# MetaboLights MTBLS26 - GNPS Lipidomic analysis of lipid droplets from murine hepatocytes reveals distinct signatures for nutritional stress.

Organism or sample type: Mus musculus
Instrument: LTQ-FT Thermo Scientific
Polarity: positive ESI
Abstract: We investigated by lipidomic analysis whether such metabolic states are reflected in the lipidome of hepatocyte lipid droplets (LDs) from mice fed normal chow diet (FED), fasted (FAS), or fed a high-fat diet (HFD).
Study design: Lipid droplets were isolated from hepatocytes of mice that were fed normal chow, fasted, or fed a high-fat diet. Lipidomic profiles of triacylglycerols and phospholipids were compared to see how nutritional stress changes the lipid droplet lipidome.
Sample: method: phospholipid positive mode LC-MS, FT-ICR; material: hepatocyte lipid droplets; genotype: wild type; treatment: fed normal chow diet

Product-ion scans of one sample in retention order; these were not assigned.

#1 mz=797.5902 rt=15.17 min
183.9800/999
185.0530/130
627.5101/95
628.4578/445
656.4864/103
673.4680/36
738.4027/91

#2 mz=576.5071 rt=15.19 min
134.9997/213
137.0324/111
147.0650/141
149.0566/317
161.0486/227
163.0691/256
175.0549/188
177.1045/135
189.1275/147
221.0241/100
237.1054/209
238.1053/116
239.0769/249
240.1507/122
245.1992/247
246.1547/205
263.1471/685
264.1448/508
265.1469/226
266.2085/113
313.2158/594
314.2260/371
319.2307/999
320.2230/695
339.2333/126
340.3359/97
501.4549/104
502.4890/267

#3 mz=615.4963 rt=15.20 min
264.3112/31
303.2383/371
313.2641/244
327.1963/98
328.2416/92
333.2292/57
335.1747/162
337.3083/203
341.2513/55
359.2246/999
361.3341/45
439.5043/50
453.3102/202
454.4167/38
596.4903/52
597.3690/163
598.3189/98

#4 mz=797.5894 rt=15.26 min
183.9795/999
184.9542/152
627.4675/45
628.5236/408
635.4592/66
656.6595/44
738.3831/77

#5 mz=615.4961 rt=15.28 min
264.2998/33
303.1650/326
313.3104/229
327.3367/103
328.2928/62
333.2967/110
335.3093/134
337.3578/192
341.1238/35
359.2146/999
361.2114/58
439.3396/43
440.2339/34
453.3821/208
454.3710/68
596.6599/57
597.4075/185
598.3652/70

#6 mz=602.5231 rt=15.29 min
146.9874/107
149.0487/274
161.0467/176
163.0411/264
175.0590/237
177.0965/145
189.0525/143
245.1760/336
247.2184/221
263.1626/658
264.1738/331
265.1740/929
266.2096/248
301.2626/110
319.2097/999
320.2208/321
321.2589/161
337.2013/155
339.2279/510
340.3486/158
440.3555/307
441.3973/221
509.3493/180
510.3818/113
527.3975/381
528.4848/353
545.4442/343
546.3809/244

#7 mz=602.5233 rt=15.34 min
147.0475/112
149.0210/249
161.0270/184
163.0521/249
173.0625/111
175.0594/191
177.0608/148
189.0918/128
245.1325/324
247.1987/233
263.1317/666
264.1982/316
265.1659/828
266.1778/216
319.2000/999
320.2267/325
321.3178/176
337.2122/192
339.2430/502
340.2558/177
440.3478/257
441.4261/155
509.4102/176
510.4333/110
527.4506/395
528.4448/295
545.4088/322
546.3671/145

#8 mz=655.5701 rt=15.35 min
171.0853/159
203.1641/206
233.1569/103
283.1253/270
293.2515/127
327.3551/125
341.2589/341
342.2477/140
343.2763/152
355.3039/447
356.3755/333
357.3371/337
368.4219/107
369.3920/999
371.3603/230
381.3865/120
423.4412/82
464.3542/400
465.4438/675
466.3847/90
491.5054/116
492.4381/458
493.4961/543
494.4085/146
511.4747/542
577.5684/121
636.9048/85
637.5300/309

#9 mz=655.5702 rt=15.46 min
157.0394/104
175.1527/105
187.0911/102
201.1632/111
203.1064/201
215.0796/142
269.2829/213
283.2668/128
311.3836/113
313.2287/102
341.3708/483
343.3914/157
355.2895/362
356.3068/337
357.3223/538
369.3925/999
371.3481/199
381.3805/219
463.4959/201
464.3658/341
465.4416/883
466.5677/183
492.4494/376
493.4129/819
494.3592/172
511.3355/281
636.4944/303
637.4789/579

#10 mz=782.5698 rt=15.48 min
183.8536/77
264.3240/206
478.7280/66
599.3725/77
602.4536/999
604.6052/152
620.4156/703
722.4968/32
723.3040/557
723.8494/90

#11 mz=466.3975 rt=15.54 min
106.9541/40
108.9731/179
109.9878/42
111.0484/40
120.9704/163
121.9920/58
122.9867/79
126.9439/476
127.9537/135
135.0035/243
136.0188/88
137.0172/50
149.0356/147
150.0362/62
151.0223/73
153.0327/36
163.0918/67
165.0327/49
177.0747/34
201.0354/62
247.1567/241
248.1865/212
265.1751/999
266.1739/805
321.2444/81
322.2466/93
391.2883/43
392.2780/98

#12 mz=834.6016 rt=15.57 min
506.2257/92
524.4247/109
550.3698/209
568.3762/50
602.7384/36
650.5333/70
651.5826/80
693.4552/353
747.4836/352
773.4211/61
774.3278/999
775.4072/345

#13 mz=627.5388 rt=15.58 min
327.1641/278
328.2104/106
341.2984/194
465.3342/999
466.3472/766
609.3851/91
610.3458/105

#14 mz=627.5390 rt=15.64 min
327.1463/254
328.2002/80
341.2793/108
465.3116/999
466.3425/518
609.3126/97
610.2908/55

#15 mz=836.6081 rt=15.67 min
210.2514/75
469.2904/64
484.2672/110
507.4872/277
524.4709/298
525.3690/652
526.2379/89
550.4404/339
551.3756/667
552.2170/80
555.1649/130
556.3297/67
568.3053/128
576.5698/105
577.4094/71
629.3484/84
651.4587/910
652.3762/119
674.8392/74
694.4529/330
695.5978/65
738.5718/266
748.4100/605
749.4579/600
775.6440/115
776.4257/999
777.4772/252
818.2627/63

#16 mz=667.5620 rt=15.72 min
281.1519/76
283.3044/400
284.2263/74
309.2270/300
311.3215/601
327.1704/735
329.3461/269
331.3167/52
341.2931/309
361.4052/195
367.3423/250
368.3863/180
369.3102/265
383.2040/999
385.2455/349
387.2872/106
393.2904/129
411.3296/77
439.3391/252
463.2295/50
505.5176/118
575.6234/77
607.4578/229
609.1868/70
621.5892/78
631.6816/52
648.5248/507
649.6584/629

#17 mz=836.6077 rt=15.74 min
234.1026/55
398.3458/129
484.3730/121
506.3801/148
507.3708/262
508.4533/68
524.4363/299
525.3093/268
526.5228/131
550.3065/371
551.4139/367
552.3730/172
554.2606/54
568.3842/66
576.5919/56
629.2658/51
651.4791/407
652.6808/70
694.4659/291
694.9794/130
738.4411/221
748.4546/589
749.5355/584
762.3648/52
775.5297/173
776.4891/999
777.3980/221
818.5781/112

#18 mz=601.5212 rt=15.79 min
149.0200/60
161.0453/39
163.1611/61
175.0341/49
177.1405/34
189.1476/39
191.1940/31
245.1746/99
247.1797/65
263.1328/232
265.1914/259
301.1070/36
319.1689/275
327.2117/431
328.3058/173
337.2331/78
339.1902/178
345.2529/35
439.3293/999
440.3182/889
509.3649/69
527.4264/170
545.4071/136
583.4630/44

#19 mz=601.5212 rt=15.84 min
149.1079/38
163.1365/33
175.1286/30
245.1844/61
247.1806/33
263.1654/101
265.1885/124
319.2352/159
327.2029/390
328.2123/244
337.1727/55
339.2530/126
439.3454/999
440.3386/993
509.3963/40
527.4372/95
545.4684/70

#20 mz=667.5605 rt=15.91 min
283.2711/129
309.3658/141
311.3420/298
313.2676/96
327.1224/720
329.2976/190
339.3071/138
341.3725/237
355.2329/71
359.4217/52
361.4009/111
363.4005/90
367.3335/253
368.3638/94
369.2285/270
383.2898/999
385.3387/145
387.2799/121
393.4364/157
395.2583/74
411.1811/52
463.1487/112
477.9045/42
546.5577/55
631.5036/93
648.6488/588
649.7140/270
650.4445/93

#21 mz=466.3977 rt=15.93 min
108.9983/159
110.0345/38
111.0706/36
120.9842/189
121.9937/43
123.0761/60
126.9452/448
127.9364/105
135.0275/248
136.0171/67
137.0247/65
149.0309/143
150.0177/45
151.0868/71
152.9740/51
162.9954/82
165.0608/53
177.1001/32
191.2016/36
201.1890/62
247.1748/265
248.1924/175
265.1933/999
266.1952/616
321.2323/106
322.2260/87
391.3240/70
392.3122/74

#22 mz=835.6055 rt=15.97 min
506.4713/100
524.3212/211
525.3565/38
550.2496/245
551.2833/70
649.5956/47
650.6055/52
651.5158/98
652.4302/32
693.4548/416
694.5505/61
747.5112/426
748.6093/233
774.4004/107
775.3817/999
776.3991/216
835.6000/38

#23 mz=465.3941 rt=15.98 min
108.9491/109
120.9818/144
123.0329/51
126.9401/329
135.0014/178
149.0472/130
151.0404/54
153.0187/37
163.0203/62
165.0649/48
201.0267/77
247.1754/248
265.1972/999
321.2034/105
391.3292/82

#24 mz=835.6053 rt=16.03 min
506.4245/107
507.3156/32
524.3917/138
550.3762/139
551.3854/44
650.5231/35
651.5200/154
693.4564/379
694.5339/56
747.4709/269
748.4968/242
774.3440/127
775.3708/999
776.3209/261

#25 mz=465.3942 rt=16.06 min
108.9681/102
120.9683/123
122.9880/49
126.9427/323
134.9914/189
137.0521/35
149.0461/137
151.0036/59
153.0238/38
163.0284/67
165.1543/38
201.0574/67
247.1778/229
265.1754/999
321.2075/108
391.3365/67

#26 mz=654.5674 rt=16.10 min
263.3121/30
297.1945/39
327.2443/75
328.2671/48
339.3080/46
355.1980/399
356.2476/205
357.2995/79
381.2309/55
463.3274/96
464.3225/278
465.3593/761
491.4096/107
492.3558/436
493.3484/999
636.5489/119
637.4631/160

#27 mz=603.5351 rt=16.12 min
149.1419/116
151.1258/50
153.0410/31
163.0178/89
165.1130/51
177.0896/42
245.1131/46
247.1637/278
262.1591/90
263.1930/108
264.2286/163
265.1841/999
291.2887/31
319.1931/153
321.2476/160
339.2109/274
341.2943/115
511.5232/33
529.4531/190
547.4771/40
584.4476/77
585.3734/41

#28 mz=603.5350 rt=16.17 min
147.0698/37
149.0961/108
151.0060/57
163.0734/90
165.1541/49
177.1665/41
187.1580/32
191.1111/38
245.2448/51
247.1379/304
262.1565/113
263.2082/99
264.2166/224
265.1423/999
319.3303/133
321.2472/190
323.4018/39
339.2403/345
341.2692/102
347.3002/31
511.3955/36
529.4976/210
547.5193/30
584.4477/71
585.3984/40

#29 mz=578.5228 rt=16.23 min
135.0845/117
137.0257/81
149.0485/134
151.0200/75
163.1223/62
165.0464/65
221.1187/46
239.0517/273
240.0424/97
247.1883/273
248.3105/108
265.2028/999
266.1777/423
303.3238/31
313.2531/225
314.2275/116
321.2196/161
322.1838/71
503.4266/80
504.4766/85

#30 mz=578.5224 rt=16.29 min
134.9552/132
137.0587/55
149.0296/89
150.0786/35
150.9923/81
163.0008/76
165.0304/84
177.1224/42
221.1754/48
239.0375/361
240.0114/95
247.1351/274
248.3063/113
265.2052/999
266.1904/441
297.2370/37
313.1887/192
314.2325/170
321.2680/137
322.2911/103
503.4001/94
504.5526/94
522.3898/30
